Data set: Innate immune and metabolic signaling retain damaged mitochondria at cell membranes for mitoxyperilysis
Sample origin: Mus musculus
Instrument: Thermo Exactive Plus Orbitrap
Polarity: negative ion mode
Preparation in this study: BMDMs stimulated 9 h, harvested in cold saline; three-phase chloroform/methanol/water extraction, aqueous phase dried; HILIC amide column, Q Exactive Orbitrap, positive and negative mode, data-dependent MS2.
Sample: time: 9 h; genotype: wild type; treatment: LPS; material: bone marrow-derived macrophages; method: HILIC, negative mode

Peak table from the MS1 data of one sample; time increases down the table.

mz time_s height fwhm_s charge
831.2619 1252 6.5e4 12 2
842.0441 1252 4.5e4 15 -
782.2740 1255 5.7e5 15 2
808.2755 1255 2.1e5 17 1
800.2619 1255 2.0e5 12 2
854.9671 1255 1.3e5 12 3
810.9610 1255 1.2e5 12 3
896.3056 1255 1.1e5 20 3
722.7440 1255 9.8e4 12 2
484.1670 1255 6.5e4 15 -
701.7382 1255 6.3e4 12 -
823.6240 1257 1.1e5 10 -
823.9584 1257 6.6e4 20 3
184.8865 1257 6.0e4 62 -
166.8332 1257 5.5e4 25 -
878.6558 1257 5.4e4 10 3
852.7986 1257 4.8e4 15 -
136.8631 1260 8.3e5 30 -
647.7220 1260 5.8e5 10 2
567.7024 1260 4.2e5 10 -
127.8974 1260 2.7e5 32 -
259.1410 1260 2.6e5 15 1
208.9310 1260 1.2e5 57 -
158.8468 1260 1.2e5 27 -
867.8076 1260 8.9e4 10 2
539.6880 1260 8.7e4 12 2
223.7984 1260 5.5e4 22 -
221.8005 1260 5.1e4 22 -
794.8960 1260 4.3e4 12 2
452.1887 1262 9.4e5 10 1
138.8602 1262 9.9e4 32 -
760.2599 1262 9.8e4 10 3
883.8153 1262 9.7e4 15 2
833.2891 1262 8.7e4 12 2
623.3485 1262 6.2e4 12 2
640.7503 1262 5.9e4 10 2
242.1509 1262 4.8e4 37 -
769.2681 1262 4.8e4 10 -
433.6433 1262 4.7e4 15 -
161.8425 1262 4.4e4 27 -
